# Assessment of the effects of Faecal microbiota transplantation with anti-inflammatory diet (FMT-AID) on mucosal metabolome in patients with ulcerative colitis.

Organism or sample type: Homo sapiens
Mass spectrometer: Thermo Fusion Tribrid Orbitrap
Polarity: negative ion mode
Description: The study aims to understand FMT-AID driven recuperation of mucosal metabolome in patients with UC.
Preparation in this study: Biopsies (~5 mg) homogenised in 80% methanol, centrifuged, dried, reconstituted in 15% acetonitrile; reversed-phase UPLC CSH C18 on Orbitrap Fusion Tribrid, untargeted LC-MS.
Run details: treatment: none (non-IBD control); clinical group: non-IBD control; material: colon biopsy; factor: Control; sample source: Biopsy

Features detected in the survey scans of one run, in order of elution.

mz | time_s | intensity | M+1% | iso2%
169.0142 | 521 | 9.9e3 | - | -
330.8993 | 521 | 9.3e3 | - | -
159.1026 | 523 | 1.1e5 | - | -
248.9606 | 523 | 1.1e5 | - | -
407.2078 | 523 | 9.3e4 | - | -
258.1713 | 523 | 8.1e4 | - | -
362.2187 | 523 | 3.3e4 | - | -
372.9017 | 523 | 2.5e4 | - | -
384.9356 | 523 | 2.2e4 | - | -
185.0383 | 523 | 2.1e4 | - | -
283.1189 | 523 | 1.7e4 | - | -
345.1557 | 523 | 1.4e4 | - | -
112.9872 | 523 | 1.3e4 | - | -
241.0391 | 523 | 1.3e4 | - | -
590.2293 | 523 | 1.3e4 | - | -
189.1133 | 523 | 1.2e4 | - | -
173.9908 | 523 | 1.0e4 | - | -
239.0927 | 523 | 1.0e4 | - | -
101.9336 | 525 | 1.1e5 | - | -
163.0400 | 525 | 8.4e4 | - | -
701.4283 | 525 | 7.4e4 | - | -
146.9232 | 525 | 5.3e4 | - | -
444.1927 | 525 | 3.6e4 | - | -
223.0972 | 525 | 1.9e4 | - | -
257.0491 | 525 | 1.8e4 | - | -
731.3267 | 525 | 1.7e4 | - | -
396.8913 | 525 | 1.4e4 | - | -
207.0661 | 525 | 1.2e4 | - | -
468.2143 | 525 | 1.1e4 | - | -
187.0400 | 525 | 1.1e4 | - | -
132.9483 | 525 | 1.0e4 | - | -
181.0870 | 525 | 1.0e4 | - | -
100.9258 | 525 | 9.9e3 | - | -
192.9288 | 527 | 9.7e4 | - | -
117.9189 | 527 | 3.0e4 | - | -
258.9160 | 527 | 2.2e4 | - | -
224.0619 | 527 | 1.1e4 | - | -
343.2128 | 527 | 1.1e4 | - | -
491.1381 | 529 | 5.8e4 | - | -
422.1824 | 529 | 4.6e4 | - | -
470.2300 | 529 | 2.7e4 | - | -
145.9235 | 529 | 2.4e4 | - | -
328.9039 | 529 | 2.4e4 | - | -
343.0824 | 529 | 1.8e4 | - | -
764.3520 | 529 | 1.7e4 | - | -
257.1396 | 529 | 1.3e4 | - | -
154.0145 | 529 | 9.3e3 | - | -
639.3040 | 529 | 9.1e3 | - | -
98.9390 | 530 | 4.4e4 | - | -
265.1083 | 530 | 2.7e4 | - | -
379.1878 | 530 | 1.8e4 | - | -
387.2391 | 530 | 1.8e4 | - | -
112.0232 | 530 | 1.2e4 | - | -
182.0458 | 530 | 1.0e4 | - | -
251.0926 | 530 | 9.7e3 | - | -
341.1794 | 530 | 9.2e3 | - | -
99.9256 | 532 | 6.3e4 | - | -
110.9756 | 532 | 5.1e4 | - | -
271.1090 | 532 | 3.1e4 | - | -
257.1661 | 532 | 2.6e4 | - | -
118.9267 | 532 | 2.6e4 | - | -
213.1133 | 532 | 2.0e4 | - | -
171.9469 | 532 | 1.6e4 | - | -
148.9389 | 532 | 1.2e4 | - | -
514.2854 | 532 | 1.2e4 | - | -
320.8866 | 532 | 1.1e4 | - | -
248.9805 | 534 | 1.1e5 | - | -
234.0773 | 534 | 3.3e4 | - | -
185.1183 | 534 | 1.9e4 | - | -
355.1764 | 534 | 1.5e4 | - | -
101.9413 | 534 | 1.1e4 | - | -
409.2235 | 534 | 9.5e3 | - | -
142.9289 | 534 | 9.3e3 | - | -
117.9248 | 534 | 9.3e3 | - | -
68.9955 | 534 | 9.2e3 | - | -
294.9860 | 536 | 1.1e5 | - | -
223.0977 | 536 | 1.0e5 | 16 | -
129.9362 | 536 | 4.3e4 | - | -
239.1290 | 536 | 3.4e4 | - | -
421.1872 | 536 | 3.3e4 | - | -
102.9333 | 536 | 1.9e4 | - | -
294.9539 | 536 | 1.9e4 | - | -
367.1587 | 536 | 1.7e4 | - | -
555.0872 | 536 | 1.3e4 | - | -
159.9468 | 536 | 1.2e4 | - | -
429.2132 | 536 | 1.1e4 | - | -
103.0035 | 536 | 1.0e4 | - | -
443.1461 | 536 | 9.7e3 | - | -
345.2284 | 536 | 8.7e3 | - | -
173.9261 | 537 | 5.7e4 | - | -
524.2997 | 537 | 4.4e4 | 23 | -
240.0515 | 537 | 4.2e4 | - | -
91.0131 | 537 | 3.6e4 | - | -
406.2449 | 537 | 3.4e4 | - | -
385.1870 | 537 | 2.9e4 | - | -
314.1434 | 537 | 2.9e4 | - | -
483.2730 | 537 | 2.4e4 | - | -
339.1816 | 537 | 2.3e4 | - | -
213.0153 | 537 | 2.3e4 | - | -
143.0712 | 537 | 1.9e4 | - | -
